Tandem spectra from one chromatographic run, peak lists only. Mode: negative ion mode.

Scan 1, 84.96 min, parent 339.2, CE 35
top, over 50%: 321.3
high, 15 to 50%: 323.3
mid, 4 to 15%: 322.0, 285.0, 275.5
low, up to 4%: 295.2, 271.4, 183.1, 170.2, 311.4, 255.1

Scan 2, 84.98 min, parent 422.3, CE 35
top, over 50%: 358.4, 375.9, 326.3, 340.3
high, 15 to 50%: 386.3, 403.4, 378.9, 404.2, 342.2, 383.9
mid, 4 to 15%: 315.5, 328.4, 389.4, 405.1, 258.2, 322.5, 344.6, 299.4, 380.2, 352.4, 377.1, 368.3

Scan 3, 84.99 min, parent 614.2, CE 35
top, over 50%: 568.4, 555.6, 596.2, 455.8, 435.2, 614.1, 576.2
high, 15 to 50%: 255.6, 546.1, 459.0, 558.1, 570.4, 599.4, 305.3, 571.2, 265.0, 578.1, 586.6, 429.2, 467.4
mid, 4 to 15%: 514.6, 529.8

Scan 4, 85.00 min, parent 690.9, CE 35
top, over 50%: 672.5, 644.9
high, 15 to 50%: 690.6, 687.4, 534.2, 676.2, 583.1, 655.4
mid, 4 to 15%: 419.3, 265.2, 243.0, 630.9, 523.7, 348.1, 653.2, 366.1, 625.8, 657.0, 673.5, 658.0, 609.1, 452.2

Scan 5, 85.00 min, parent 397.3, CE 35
top, over 50%: 379.3, 343.5, 339.1
high, 15 to 50%: 353.4, 325.2, 361.5, 310.8, 267.1
mid, 4 to 15%: 380.2, 351.5, 303.5, 377.5, 359.5, 231.1, 370.2, 194.8, 349.2, 305.3, 325.9, 261.1, 145.1, 227.1

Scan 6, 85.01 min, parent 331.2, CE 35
top, over 50%: 313.3
high, 15 to 50%: 268.2
mid, 4 to 15%: 261.1, 285.1, 269.3, 251.2, 235.0, 287.3, 295.4, 314.4
low, up to 4%: 315.6, 331.2

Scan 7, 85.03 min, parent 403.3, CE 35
top, over 50%: 339.2, 385.3, 357.2
high, 15 to 50%: 387.4, 356.5, 384.4
mid, 4 to 15%: 188.1, 359.4, 307.0, 313.5, 233.1, 153.2, 257.1, 367.5, 371.3, 305.2, 366.8, 383.2, 171.2, 149.3
low, up to 4%: 173.0, 369.4

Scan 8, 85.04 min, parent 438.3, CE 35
top, over 50%: 401.9, 419.6
high, 15 to 50%: 420.3, 394.4, 322.3, 369.4, 354.0, 300.4, 363.1, 393.4, 411.7, 282.2, 417.4, 391.8, 208.7
mid, 4 to 15%: 389.1, 433.5, 375.2, 348.3, 431.9, 395.0, 374.0

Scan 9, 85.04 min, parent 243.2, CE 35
top, over 50%: 171.0
mid, 4 to 15%: 225.2, 197.1
low, up to 4%: 227.2

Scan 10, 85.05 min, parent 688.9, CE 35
top, over 50%: 581.1
high, 15 to 50%: 642.9
mid, 4 to 15%: 670.5
low, up to 4%: 675.0, 671.5, 656.1, 621.0, 626.8, 431.1, 644.7, 319.3

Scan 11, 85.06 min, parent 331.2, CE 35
top, over 50%: 313.3, 285.1
high, 15 to 50%: 268.1, 312.7, 287.1
mid, 4 to 15%: 253.2, 251.1, 269.2, 314.0, 311.1, 316.3, 199.4
low, up to 4%: 286.1, 274.9, 295.4, 287.8, 216.8, 315.2, 271.1

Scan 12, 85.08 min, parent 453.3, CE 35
top, over 50%: 407.4
mid, 4 to 15%: 435.0

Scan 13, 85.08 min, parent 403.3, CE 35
top, over 50%: 339.3, 357.1, 385.2
mid, 4 to 15%: 387.4, 368.5, 367.7, 386.0
low, up to 4%: 329.0, 375.1, 359.2, 289.0, 366.8, 241.0, 144.8, 309.4, 152.7, 267.0

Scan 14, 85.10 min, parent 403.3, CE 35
top, over 50%: 387.3, 359.4
high, 15 to 50%: 341.4, 362.1
mid, 4 to 15%: 358.8, 369.3, 361.2, 346.7, 135.0, 389.7
low, up to 4%: 360.1, 385.4, 289.2, 327.6, 199.3

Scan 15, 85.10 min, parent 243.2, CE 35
top, over 50%: 171.1
mid, 4 to 15%: 225.3, 197.2
low, up to 4%: 199.2, 226.2, 215.1, 227.1

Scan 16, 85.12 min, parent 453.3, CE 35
top, over 50%: 407.4
mid, 4 to 15%: 435.1

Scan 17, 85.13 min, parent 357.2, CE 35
top, over 50%: 339.3
mid, 4 to 15%: 323.3, 341.4, 271.3, 285.2, 313.3
low, up to 4%: 243.3, 297.4, 257.1, 229.3, 299.2, 269.2, 215.1, 255.2

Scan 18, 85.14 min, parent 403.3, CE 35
top, over 50%: 339.3, 357.0, 385.4
high, 15 to 50%: 387.4, 384.6
mid, 4 to 15%: 357.7, 345.2, 358.7, 331.9, 386.4, 359.4, 376.1, 360.1, 349.1
low, up to 4%: 329.5, 259.2, 315.0, 151.1, 229.3, 267.0, 299.3, 148.8

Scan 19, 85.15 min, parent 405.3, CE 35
top, over 50%: 387.3, 341.3, 359.2
mid, 4 to 15%: 319.4, 389.6, 339.6, 257.2, 312.1
low, up to 4%: 390.3, 362.1, 313.4, 361.1, 360.0, 384.9

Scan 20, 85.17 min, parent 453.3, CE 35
top, over 50%: 407.4
mid, 4 to 15%: 435.1

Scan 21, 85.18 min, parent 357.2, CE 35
top, over 50%: 339.3
high, 15 to 50%: 323.3
mid, 4 to 15%: 341.4, 285.2, 271.2, 297.3
low, up to 4%: 315.3, 299.3, 313.4, 257.2, 229.3, 243.3, 201.2, 213.2, 283.3

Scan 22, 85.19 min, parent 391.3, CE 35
top, over 50%: 345.4
high, 15 to 50%: 373.4, 327.4
mid, 4 to 15%: 337.3, 375.2, 344.7, 372.4
low, up to 4%: 329.9, 354.6, 355.4, 323.0

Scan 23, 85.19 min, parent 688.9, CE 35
top, over 50%: 581.1
high, 15 to 50%: 642.7
mid, 4 to 15%: 670.7
low, up to 4%: 688.9, 331.2

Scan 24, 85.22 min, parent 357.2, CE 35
top, over 50%: 339.3
high, 15 to 50%: 323.3
mid, 4 to 15%: 341.3, 299.3, 313.3, 257.2
low, up to 4%: 229.3, 285.3, 201.1, 271.2, 311.2, 243.2, 297.3, 314.9, 263.3, 215.2, 227.1

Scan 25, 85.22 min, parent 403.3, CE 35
top, over 50%: 387.4, 359.3, 341.3
mid, 4 to 15%: 351.3, 358.1, 385.2, 355.1
low, up to 4%: 361.5, 389.7, 373.2, 360.9, 258.0, 386.0, 343.0, 330.6, 290.8

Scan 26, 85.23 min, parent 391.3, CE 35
top, over 50%: 345.3
high, 15 to 50%: 373.3, 327.4
mid, 4 to 15%: 375.5, 374.4, 323.1, 299.6
low, up to 4%: 243.2, 321.6, 306.0, 333.1, 348.2, 332.0, 356.0

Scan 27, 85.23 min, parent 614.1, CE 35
top, over 50%: 553.3, 576.1, 614.1, 595.9, 459.3, 275.6
high, 15 to 50%: 567.3, 441.3, 355.0, 596.6, 512.8, 570.0, 571.8, 568.3, 545.9, 339.0, 578.0, 557.7, 291.6, 314.0, 551.7, 237.4

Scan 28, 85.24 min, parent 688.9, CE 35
top, over 50%: 581.0
mid, 4 to 15%: 642.6, 689.3
low, up to 4%: 652.5, 653.6, 626.5, 669.4, 331.1, 625.1, 656.0, 621.1, 646.0, 662.1

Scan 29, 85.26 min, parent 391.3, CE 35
top, over 50%: 345.3
high, 15 to 50%: 373.4, 327.4
mid, 4 to 15%: 243.0
low, up to 4%: 375.3, 372.7, 337.4, 354.9, 391.0, 305.1, 323.1

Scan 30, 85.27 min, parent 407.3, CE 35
top, over 50%: 389.4
mid, 4 to 15%: 343.4
low, up to 4%: 310.9

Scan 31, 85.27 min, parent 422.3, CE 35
top, over 50%: 358.3
high, 15 to 50%: 342.2, 340.4, 326.3, 376.0, 404.4, 378.4
mid, 4 to 15%: 357.4, 350.5, 336.3, 390.4, 386.0, 384.2, 360.9, 325.3, 241.3, 322.5, 363.3
low, up to 4%: 270.2, 403.6, 408.7, 379.3

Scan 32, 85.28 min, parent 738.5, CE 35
top, over 50%: 279.2
high, 15 to 50%: 692.1, 706.3
mid, 4 to 15%: 458.5, 719.3, 631.1, 702.1, 563.1, 738.8, 694.3, 632.0, 720.8, 422.9, 408.3, 684.4, 696.7, 692.9, 697.8, 709.9, 475.9, 721.6, 688.5

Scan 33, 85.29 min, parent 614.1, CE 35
top, over 50%: 596.5, 614.5
high, 15 to 50%: 552.4, 567.9, 506.3, 595.5, 525.4, 499.5, 413.4, 554.4, 426.1, 532.9, 605.1, 427.1
mid, 4 to 15%: 469.9, 480.3, 312.1, 578.2, 546.5, 306.9, 396.1, 285.1

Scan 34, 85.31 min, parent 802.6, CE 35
top, over 50%: 742.7
mid, 4 to 15%: 756.0
low, up to 4%: 802.5, 520.1, 279.5, 716.3, 787.7

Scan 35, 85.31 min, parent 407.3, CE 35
top, over 50%: 389.4
mid, 4 to 15%: 343.3, 361.1
low, up to 4%: 311.0, 329.4

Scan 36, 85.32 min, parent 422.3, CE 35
top, over 50%: 358.4
high, 15 to 50%: 326.5, 340.5, 376.1, 403.9, 386.4
mid, 4 to 15%: 405.0, 391.1, 406.7, 354.2, 357.2, 349.5, 284.3, 322.0, 328.2, 342.1
low, up to 4%: 324.1, 365.3, 395.1, 297.2

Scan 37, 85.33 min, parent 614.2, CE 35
top, over 50%: 614.5, 568.4, 605.7, 570.1, 578.2, 596.4
high, 15 to 50%: 595.3, 540.1, 571.7, 235.2, 375.3, 576.4, 269.2, 516.5, 551.3, 507.4, 587.9, 360.9, 570.7, 389.9
mid, 4 to 15%: 414.4, 427.6

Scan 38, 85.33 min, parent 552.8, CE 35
top, over 50%: 456.3, 221.9
high, 15 to 50%: 535.3, 508.3, 516.3, 514.1, 506.5, 203.6
mid, 4 to 15%: 476.4, 223.0, 507.3, 524.0, 509.2, 543.5, 243.8, 219.8, 484.2, 480.5, 385.2, 517.4, 350.4, 322.2

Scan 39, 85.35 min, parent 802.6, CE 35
top, over 50%: 742.5
mid, 4 to 15%: 784.7, 756.5
low, up to 4%: 636.3, 478.4, 717.9, 441.3, 309.2, 785.8, 774.6

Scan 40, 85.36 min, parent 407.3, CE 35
top, over 50%: 389.4
mid, 4 to 15%: 343.3
low, up to 4%: 361.0, 310.9, 329.3

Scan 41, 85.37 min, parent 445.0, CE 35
top, over 50%: 381.1
mid, 4 to 15%: 388.4, 353.1, 399.4
low, up to 4%: 371.1, 383.7, 389.4, 401.4, 422.4

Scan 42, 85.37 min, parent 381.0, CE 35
top, over 50%: 363.4
high, 15 to 50%: 337.4, 313.1, 345.1, 119.0, 168.9, 336.3, 289.8, 319.4
mid, 4 to 15%: 231.2, 308.8, 365.4, 362.3, 331.2, 297.4, 347.4, 191.1, 294.8, 266.8, 178.1, 300.2, 221.3

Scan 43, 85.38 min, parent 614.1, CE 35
top, over 50%: 595.8, 595.0, 568.4, 590.8, 261.3
high, 15 to 50%: 564.4, 403.3, 577.9, 459.1, 540.3, 571.3, 495.7, 542.2, 448.2, 315.6, 444.6, 391.3, 567.3, 371.0
mid, 4 to 15%: 485.2, 329.3, 555.8

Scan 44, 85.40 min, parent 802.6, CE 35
top, over 50%: 742.5
mid, 4 to 15%: 784.3, 756.5
low, up to 4%: 802.7, 780.4, 705.6, 332.9

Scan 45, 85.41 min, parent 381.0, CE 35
top, over 50%: 363.2
high, 15 to 50%: 231.1, 313.2, 335.3, 362.4, 353.1, 345.1, 364.0, 326.0, 339.1, 337.3, 287.5, 333.3, 169.1, 336.4, 299.0
mid, 4 to 15%: 341.2, 286.5, 261.1, 344.2, 365.3, 269.3

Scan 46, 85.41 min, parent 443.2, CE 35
top, over 50%: 387.5, 389.5
high, 15 to 50%: 425.3, 277.5, 283.6, 353.4, 413.5, 424.2, 407.0, 355.5
mid, 4 to 15%: 237.3, 375.0, 339.2, 369.6, 371.5, 275.2, 397.3, 399.6, 337.6, 179.0, 378.2, 246.9

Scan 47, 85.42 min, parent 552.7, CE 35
top, over 50%: 456.3, 221.9
high, 15 to 50%: 516.3, 203.9, 506.5, 534.5, 508.2, 494.5
mid, 4 to 15%: 457.2, 536.9, 220.9, 535.6, 409.0, 553.0, 549.1, 514.4, 543.3, 454.3, 481.7, 488.4, 497.3, 223.0

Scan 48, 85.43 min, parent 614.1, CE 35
top, over 50%: 596.6, 560.1, 345.9
high, 15 to 50%: 595.8, 578.2, 542.0, 385.5, 568.3, 518.6, 459.5, 567.5
mid, 4 to 15%: 242.9, 586.4, 215.1, 576.4, 570.1, 389.1, 545.1, 246.0, 547.5, 570.9

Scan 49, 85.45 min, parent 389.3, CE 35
top, over 50%: 371.3
mid, 4 to 15%: 372.4, 373.4, 343.3
low, up to 4%: 325.2, 374.4, 229.3, 158.9

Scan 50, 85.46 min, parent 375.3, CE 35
top, over 50%: 357.5
high, 15 to 50%: 356.9
mid, 4 to 15%: 343.4, 331.2, 130.9, 253.3, 339.5, 359.3, 347.4, 303.0, 239.3, 355.3, 315.1, 329.2, 358.3
low, up to 4%: 181.8, 282.5, 374.9, 319.5, 314.0, 291.0, 243.1

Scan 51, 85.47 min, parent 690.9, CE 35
top, over 50%: 644.7, 672.3
high, 15 to 50%: 581.9, 673.0, 535.1, 583.1, 466.3, 646.6, 512.4, 515.5, 690.8, 580.9
mid, 4 to 15%: 510.2, 573.0, 636.5, 311.2, 618.8, 674.6, 605.1, 632.8, 655.8, 607.0

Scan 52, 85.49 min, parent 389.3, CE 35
top, over 50%: 371.3
high, 15 to 50%: 372.3
mid, 4 to 15%: 373.4, 343.2
low, up to 4%: 159.0, 345.3, 325.3, 389.2

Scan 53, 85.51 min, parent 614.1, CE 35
top, over 50%: 595.7
high, 15 to 50%: 590.2, 596.5, 576.6, 533.5, 567.6, 604.3, 609.2, 546.0, 499.5, 516.2, 568.2, 381.5
mid, 4 to 15%: 532.0, 243.2, 469.0, 459.4, 554.0, 351.2, 301.8, 539.8, 200.1

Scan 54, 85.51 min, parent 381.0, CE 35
top, over 50%: 363.4, 362.4, 335.3, 313.5
high, 15 to 50%: 319.6, 267.3, 361.1, 169.2, 287.4, 336.0, 327.3, 337.5, 365.4, 326.1, 118.9, 367.1, 291.3, 212.0, 277.5, 230.9, 307.0
mid, 4 to 15%: 308.3

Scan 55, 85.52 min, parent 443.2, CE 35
top, over 50%: 353.1, 425.4, 389.5
high, 15 to 50%: 337.4, 387.4, 407.2, 424.7, 183.2, 398.0, 397.3, 355.4, 399.3, 339.4
mid, 4 to 15%: 335.5, 272.3, 167.2, 255.3, 364.5, 427.1, 342.8, 253.4, 404.2

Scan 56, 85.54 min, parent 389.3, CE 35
top, over 50%: 371.3
high, 15 to 50%: 373.4
mid, 4 to 15%: 372.3, 343.2
low, up to 4%: 159.1, 177.0, 355.4, 339.4, 374.4, 353.1

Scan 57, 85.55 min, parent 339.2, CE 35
top, over 50%: 321.3
high, 15 to 50%: 323.4
mid, 4 to 15%: 183.1
low, up to 4%: 283.2, 299.2, 275.2, 322.1, 271.3, 339.4, 197.1, 169.2, 303.3

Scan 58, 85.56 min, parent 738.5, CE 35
top, over 50%: 279.4
high, 15 to 50%: 738.5, 458.4
mid, 4 to 15%: 720.7, 721.4, 619.1, 415.5, 476.2, 729.9, 442.6, 648.2, 670.4, 427.8, 691.9, 559.7, 684.0, 566.8, 601.2, 390.5, 631.1, 592.8, 277.6

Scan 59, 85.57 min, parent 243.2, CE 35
top, over 50%: 171.2
high, 15 to 50%: 197.3, 198.9, 225.2, 227.2, 226.1, 202.9
mid, 4 to 15%: 181.2, 92.9, 174.8, 207.1, 182.1, 186.1
low, up to 4%: 101.0, 215.2, 204.8, 70.7, 200.0, 229.1

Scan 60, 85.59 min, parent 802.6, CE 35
top, over 50%: 743.6, 742.6
high, 15 to 50%: 757.4
mid, 4 to 15%: 786.0, 785.2, 520.3, 758.2, 747.8, 481.6, 671.8, 669.5, 459.4, 634.2, 541.3
low, up to 4%: 768.1, 719.0, 735.7

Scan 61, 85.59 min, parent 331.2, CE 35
top, over 50%: 313.3
high, 15 to 50%: 285.0, 312.3, 268.2
mid, 4 to 15%: 287.2, 251.2, 303.3, 227.3, 269.4, 197.0, 299.2, 239.4, 263.0
low, up to 4%: 315.5, 253.1, 311.2, 199.2, 291.2, 275.3, 130.9, 314.2, 243.3

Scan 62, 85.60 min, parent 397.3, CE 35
top, over 50%: 379.1, 343.2, 325.4
high, 15 to 50%: 379.9, 335.3, 251.2, 359.5, 333.3, 397.0
mid, 4 to 15%: 151.2, 223.1, 352.0, 351.0, 368.8, 354.9, 135.1, 195.1, 382.3, 391.5, 289.3, 287.0, 308.9

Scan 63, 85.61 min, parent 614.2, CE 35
top, over 50%: 596.8, 596.2, 595.1, 567.8, 613.9
high, 15 to 50%: 459.6, 605.6, 459.0, 570.2, 271.1, 578.2, 569.3, 289.1, 568.5, 443.1, 592.2, 551.3, 437.2, 359.5, 527.8
mid, 4 to 15%: 460.7, 555.4

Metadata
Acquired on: LTQ-FT (Thermo Fisher Scientific)
Sample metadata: a blank or control run
Title: LC-MS analysis of parsley
